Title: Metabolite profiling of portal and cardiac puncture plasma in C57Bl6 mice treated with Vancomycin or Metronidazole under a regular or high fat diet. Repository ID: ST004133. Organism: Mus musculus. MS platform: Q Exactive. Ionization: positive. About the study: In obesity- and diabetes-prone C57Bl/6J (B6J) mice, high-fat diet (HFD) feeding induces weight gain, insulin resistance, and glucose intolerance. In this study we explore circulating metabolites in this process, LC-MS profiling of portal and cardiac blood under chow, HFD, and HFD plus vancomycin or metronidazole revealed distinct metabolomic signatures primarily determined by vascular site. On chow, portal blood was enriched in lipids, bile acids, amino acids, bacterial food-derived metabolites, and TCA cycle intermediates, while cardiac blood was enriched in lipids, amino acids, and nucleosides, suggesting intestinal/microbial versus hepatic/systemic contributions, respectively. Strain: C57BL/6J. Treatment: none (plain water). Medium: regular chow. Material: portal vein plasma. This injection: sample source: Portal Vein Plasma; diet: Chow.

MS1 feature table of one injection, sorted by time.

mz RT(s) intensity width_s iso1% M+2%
263.101 263 3.7e5 12 - -
553.055 263 1.9e5 23 - -
130.060 264 1.3e6 4 - -
153.040 264 1.0e6 9 - -
253.163 264 6.5e5 7 - -
434.319 264 3.7e5 9 49 -
113.034 264 2.8e5 7 - -
285.080 264 5.5e5 10 - -
270.189 264 2.6e5 7 - -
222.147 264 2.4e5 6 17 -
523.114 264 2.0e5 3 28 -
301.072 264 2.2e5 7 - -
712.061 264 2.1e5 26 - -
552.057 265 2.2e5 24 - -
302.068 265 7.4e5 7 - -
102.066 265 6.0e5 1 - -
295.090 265 2.4e5 7 - -
130.158 265 1.5e6 20 - -
262.036 266 2.2e5 4 - -
328.230 267 3.9e5 8 18 -
474.203 268 1.7e6 4 - -
121.071 268 2.0e6 5 - -
274.120 268 4.2e5 7 14 -
102.066 269 1.6e6 6 - -
475.206 269 4.3e5 5 15 -
130.158 269 1.5e6 2 - -
214.154 269 2.2e5 4 14 -
95.032 269 2.0e5 6 - -
208.132 270 2.3e5 6 - -
188.091 270 3.3e5 11 11 -
376.121 270 2.0e5 9 - -
386.272 271 2.7e5 10 - -
74.096 271 2.5e6 2 - -
239.116 271 3.6e5 3 19 -
383.262 271 2.9e5 6 - -
543.394 271 3.2e5 8 - -
214.084 271 2.2e5 8 - -
550.625 272 2.2e5 4 36 -
301.072 272 2.1e5 8 - -
514.374 272 4.1e5 9 53 -
130.158 273 2.1e6 3 - -
164.037 273 2.3e5 6 - -
302.068 273 8.3e5 9 - -
485.353 273 4.4e5 9 21 -
130.049 273 1.6e6 3 6 -
572.414 273 2.0e5 8 - -
74.096 274 2.5e6 1 - -
456.332 274 3.4e5 9 54 -
485.854 274 2.3e5 9 - -
233.040 274 2.0e5 7 - -
220.018 275 7.8e5 8 - -
85.028 275 5.6e5 4 5 -
134.044 275 3.7e5 6 - -
145.049 276 5.4e5 14 9 -
163.059 276 3.6e5 13 - -
144.981 276 3.6e5 18 - -
222.015 276 2.7e5 8 - -
427.311 276 1.9e5 9 26 -
130.049 276 1.6e6 5 - -
140.106 276 5.0e5 10 - -
127.038 276 4.6e5 14 - -
203.051 276 2.0e5 9 - -
190.070 277 2.1e6 7 8 -
172.059 277 5.1e5 7 - -
275.067 277 5.0e5 6 - -
162.075 277 3.4e5 10 - -
146.979 277 2.3e5 16 - -
148.059 277 2.2e5 7 - -
171.185 277 2.3e5 20 15 -
276.072 277 3.5e5 7 - -
130.158 277 2.6e6 5 - -
198.096 277 1.4e6 8 - -
180.086 277 7.2e5 10 - -
211.070 277 2.6e5 6 - -
122.096 278 2.1e5 8 - -
79.021 278 5.4e5 9 - -
118.049 278 4.2e5 5 - -
76.039 278 3.2e5 5 - -
706.145 278 2.6e5 5 42 16
97.028 278 2.1e5 12 - -
83.060 278 8.6e5 11 - -
285.088 278 6.1e5 7 14 -
262.178 278 4.7e5 18 - -
262.072 278 3.8e5 8 10 -
131.162 278 2.1e5 14 - -
139.122 278 2.0e5 14 - -
332.328 278 9.4e5 7 26 -
102.127 278 8.4e5 13 6 -
261.088 278 4.1e5 25 - -
304.297 279 1.6e6 8 22 -
186.221 279 3.3e5 9 - -
228.267 279 2.2e5 7 20 -
248.093 279 3.0e5 3 - -
522.282 279 2.0e5 3 46 -
198.042 280 4.4e5 2 - -
482.290 280 2.9e6 3 32 3
226.036 280 1.3e6 2 8 4
538.277 280 1.1e6 4 29 -
478.259 280 6.9e5 3 32 -
536.262 280 6.1e5 5 36 -
515.311 280 5.7e5 3 33 -
184.026 280 3.8e5 2 - -
385.271 280 3.5e5 4 - -
565.406 280 2.9e5 5 26 -
460.248 280 2.0e5 1 - -
503.312 280 2.0e5 2 - -
154.016 280 2.0e5 2 - -
158.026 280 1.2e6 8 - -
497.299 280 3.8e5 2 - -
208.026 280 3.3e5 2 - -
536.386 280 3.1e5 4 31 -
450.264 280 2.5e5 2 33 -
240.070 280 1.9e5 2 - -
282.277 281 5.5e5 2 25 -
337.271 281 4.0e5 2 30 -
339.287 281 3.3e5 2 - -
344.225 281 2.7e5 11 - -
507.366 282 3.2e5 5 - -
545.358 282 2.1e5 2 - -
594.308 282 2.8e5 2 - -
561.352 282 1.7e6 3 32 -
559.336 282 5.9e5 1 - -
284.204 282 4.4e5 5 - -
137.045 282 4.3e5 3 - -
377.142 282 3.5e5 3 - -
163.059 282 3.3e5 1 - -
640.312 282 2.2e5 2 - -
139.053 283 7.1e5 6 - -
240.179 283 6.6e5 4 - -
218.046 284 1.0e6 3 - -
83.015 284 7.0e5 2 - -
168.064 284 3.3e5 2 - -
322.140 284 1.2e6 3 - -
160.072 284 9.9e5 4 - -
697.202 284 6.8e5 3 - -
408.365 284 4.8e5 3 - -
533.376 284 3.1e5 3 - -
640.294 285 7.8e5 4 - -
226.127 285 4.2e5 2 - -
239.147 285 2.2e6 13 - -
640.304 285 8.7e5 4 - -
259.073 286 1.7e6 9 - -
160.033 286 1.3e6 7 - -
160.013 286 3.2e5 3 - -
83.015 286 8.9e5 2 - -
256.173 287 1.1e6 1 - -
151.095 287 9.9e5 3 - -
168.064 288 4.0e5 4 - -
161.026 288 5.4e5 7 - -
533.407 288 4.4e5 1 - -
157.028 288 2.0e6 5 - -
462.263 288 1.2e6 2 - -
538.277 288 9.2e5 2 - -
408.388 288 4.6e5 5 - -
284.204 288 3.7e5 2 - -
160.131 288 3.6e5 5 - -
157.041 288 1.9e6 3 - -
498.284 288 1.4e6 3 - -
640.287 289 5.9e5 3 - -
101.003 290 1.2e6 5 - -
616.169 290 8.4e5 4 - -
157.029 290 1.5e6 2 - -
151.060 290 6.0e5 4 - -
159.064 290 4.9e5 5 - -
386.143 291 2.9e5 2 - -
492.213 291 3.4e5 3 - -
160.017 292 2.2e5 6 - -
160.075 292 6.8e5 4 - -
383.112 292 6.8e5 2 - -
200.100 292 6.9e5 2 - -
158.026 292 6.1e5 1 - -
83.016 293 5.3e5 3 - -
408.394 293 2.9e5 1 - -
391.098 293 8.9e5 4 - -
387.065 294 1.1e6 3 - -
138.042 294 1.2e6 5 - -
160.078 295 2.2e5 4 - -
162.075 295 1.0e6 9 - -
271.090 296 1.5e6 7 - -
652.332 296 4.2e5 2 - -
122.043 296 1.9e5 3 - -
640.321 296 3.4e5 2 - -
272.094 297 3.0e5 4 - -
640.314 297 2.8e5 2 - -
135.101 297 2.5e5 2 - -
482.282 298 4.4e5 3 - -
518.290 298 3.1e5 3 - -
146.052 298 3.5e5 2 - -
538.278 298 1.7e6 5 36 -
259.102 298 5.1e5 4 - -
137.026 298 2.9e5 2 - -
518.303 298 2.9e5 1 - -
130.049 298 2.3e5 1 - -
366.099 299 9.4e5 9 - -
342.137 299 4.1e5 2 - -
250.127 299 3.6e5 2 - -
492.213 299 3.5e5 3 - -
244.077 299 8.7e5 5 - -
383.113 299 4.0e5 4 - -
325.110 299 2.6e5 2 - -
365.102 299 2.6e5 2 - -
85.028 299 2.6e6 10 - -
163.059 299 2.1e6 12 5 -
127.038 299 2.0e6 9 6 -
97.028 299 1.7e6 7 - -
360.147 299 7.9e5 2 - -
651.529 299 7.2e5 3 53 -
109.028 299 5.4e5 5 - -
144.065 299 4.5e5 6 - -
204.085 299 3.7e5 5 - -
177.065 299 3.4e5 3 - -
391.281 299 3.0e5 1 - -
99.043 299 2.5e5 2 - -
154.049 300 2.7e6 5 8 -
344.079 300 1.3e6 3 8 -
219.025 300 3.2e5 3 - -
275.991 300 2.5e5 3 - -
126.021 300 1.9e5 3 - -
205.056 300 3.1e5 5 - -
609.431 300 2.2e5 6 - -
136.038 301 1.5e6 3 - -
625.513 301 1.3e6 4 49 -
227.149 301 5.6e5 4 - -
580.913 301 2.9e5 2 - -
136.038 302 8.6e5 2 - -
623.498 302 4.2e5 3 58 -
613.513 302 2.4e5 3 - -
481.278 302 1.4e6 3 12 -
244.152 302 1.1e6 8 16 -
117.054 303 6.2e5 6 - -
630.548 303 6.2e5 3 - -
71.049 303 3.2e5 4 - -
539.281 303 2.4e5 3 - -
532.366 303 2.0e5 5 - -
74.096 303 9.5e5 4 - -
597.483 304 2.3e5 2 27 -
551.392 304 5.1e5 6 58 -
580.412 304 3.2e5 4 31 -
74.096 304 1.3e6 1 - -
605.539 304 2.5e5 3 - -
122.096 304 1.9e5 2 - -
601.515 305 1.3e6 3 45 -
181.052 305 1.2e6 5 8 -
81.025 305 7.6e5 2 - -
262.163 305 6.4e5 7 - -
226.109 305 4.8e5 4 - -
660.465 305 3.5e5 6 70 -
603.530 305 2.3e6 3 41 -
151.096 305 8.0e5 61 - -
152.056 305 4.4e5 5 - -
631.946 305 3.8e5 7 - -
269.099 305 3.9e5 4 - -
474.324 305 3.5e5 5 - -
74.096 306 1.6e6 2 - -
81.025 306 5.9e5 2 - -
522.371 306 4.7e5 6 58 -
301.137 306 2.7e5 5 - -
136.061 306 8.8e5 6 - -
168.122 306 1.9e5 49 - -
226.127 306 2.3e5 6 - -
575.499 307 2.7e6 3 39 -
256.173 307 6.1e5 27 - -
631.444 307 5.8e5 7 32 -
81.025 307 5.5e5 3 - -
577.513 307 3.4e5 3 - -
172.096 307 1.1e6 8 - -
190.106 307 8.6e5 8 10 -
140.999 307 4.0e5 11 - -
493.350 307 3.5e5 6 23 -
202.052 307 2.9e5 5 - -
83.060 308 1.0e6 17 - -
416.282 308 4.7e5 5 - -
291.153 308 2.0e5 8 - -
602.425 308 6.2e5 7 81 -
493.851 308 2.0e5 6 - -
219.025 309 3.5e5 6 - -
159.030 309 2.8e5 9 - -
390.102 309 2.3e5 3 - -
212.088 309 2.2e5 5 - -
391.098 309 7.7e5 5 - -
307.024 309 4.6e5 6 - -
256.067 309 2.1e5 3 - -
300.199 310 2.1e6 8 - -
711.498 310 3.2e5 5 64 -
603.428 310 2.1e5 5 - -
239.147 310 1.5e6 27 - -
263.072 310 1.0e6 10 - -
283.173 310 9.6e5 8 - -
573.404 310 6.9e5 8 61 -
682.477 310 4.2e5 8 - -
328.230 310 3.7e5 6 19 -
264.132 310 3.3e5 22 - -
284.204 310 3.3e5 25 - -
246.095 310 2.3e5 9 - -
74.096 311 2.3e6 2 - -
166.071 311 4.9e5 6 - -
85.039 311 2.1e5 24 - -
358.240 311 2.8e5 6 - -
682.979 311 3.6e5 7 45 -
298.112 312 1.3e6 7 - -
464.329 312 2.2e5 7 48 -
549.317 312 2.1e5 5 38 -
654.460 312 2.0e5 6 - -
544.384 312 5.2e5 8 - -
320.094 312 4.4e5 5 - -
301.203 312 2.9e5 7 - -
235.091 313 3.1e5 7 - -
74.096 313 2.3e6 2 - -
653.458 313 6.4e5 7 72 -
544.886 313 3.8e5 8 14 -
268.077 313 2.8e5 8 - -
435.308 313 2.1e5 5 12 -
103.050 313 3.7e5 8 - -
116.070 313 2.2e5 8 - -
280.148 314 1.1e6 7 - -
273.046 314 8.7e5 7 11 -
178.089 315 2.3e5 4 - -
514.368 315 2.0e5 6 - -
74.096 315 2.4e6 3 - -
260.073 315 1.1e6 11 - -
80.020 315 1.1e6 2 - -
83.060 315 8.7e5 3 6 -
114.091 315 2.6e5 26 - -
624.437 316 7.1e5 8 61 -
238.092 316 4.2e5 5 12 -
515.865 316 2.2e5 8 32 -
733.511 317 2.5e5 8 - -
74.096 317 2.4e6 1 - -
158.026 318 1.3e6 53 - -
595.919 318 4.2e5 7 - -
257.111 318 3.1e5 5 15 -
140.999 318 4.4e5 61 - -
515.363 318 3.3e5 9 - -
81.025 318 2.7e5 2 - -
74.096 318 2.3e6 1 - -
442.201 318 5.3e5 7 - -
704.490 318 4.1e5 6 35 -
240.179 318 4.0e5 58 - -
100.075 318 2.5e5 60 - -
80.020 319 9.2e5 9 - -
216.084 319 7.5e5 75 - -
595.417 319 6.6e5 7 21 -
704.992 319 3.4e5 7 43 -
240.158 320 8.0e5 7 14 -
518.350 320 2.1e5 6 35 -
233.061 320 1.2e6 7 9 -
130.158 320 1.2e6 18 - -
83.060 320 9.4e5 4 - -
550.625 320 9.0e5 4 42 9
675.971 320 3.7e5 8 - -
529.043 320 2.3e5 5 99 -
277.087 320 1.3e6 7 9 -
74.096 320 2.5e6 3 - -
566.898 320 2.9e5 8 40 -
486.342 321 2.2e5 8 47 -
566.396 322 4.9e5 8 - -
509.695 322 2.4e5 8 - -
74.096 323 2.5e6 3 - -
190.049 323 1.5e6 3 - -
220.062 323 1.3e6 7 9 6
675.469 323 5.1e5 8 - -
130.049 323 4.2e5 8 9 9
267.135 323 3.8e5 8 13 -
211.042 323 2.7e5 10 - -
223.987 323 2.5e5 58 - -
244.060 323 1.1e6 6 - -
265.152 324 2.6e5 5 - -
222.078 324 4.2e5 8 - -
537.376 324 2.9e5 8 - -
510.030 324 2.2e5 7 - -
646.951 325 3.4e5 9 19 -
196.153 325 3.0e5 25 - -
460.308 325 2.5e5 6 26 -
296.043 325 2.1e5 18 - -
203.034 325 3.4e5 5 15 -
490.682 325 1.9e5 3 - -
646.450 325 5.5e5 8 - -
173.127 325 3.3e5 5 - -
219.009 325 3.0e5 5 - -
173.077 325 2.0e5 19 - -
74.096 326 2.7e6 2 - -
120.011 326 2.3e5 4 - -
617.931 326 3.6e5 8 - -
726.503 326 3.5e5 7 61 -
342.136 327 2.5e5 1 - -
183.112 327 5.0e5 5 - -
617.429 327 4.7e5 7 34 -
697.984 327 3.1e5 8 - -
465.166 327 2.5e5 3 - -
490.348 327 2.2e5 7 - -
543.718 327 1.9e5 8 - -
74.096 328 2.5e6 4 - -
125.070 328 4.0e5 1 - -
214.084 328 2.6e5 13 - -
708.141 328 2.0e6 3 39 16
248.062 328 9.0e5 3 10 -
83.060 328 7.5e5 2 - -
155.053 328 7.5e5 3 4 -
141.003 328 3.7e5 5 - -
260.051 328 2.4e5 5 - -
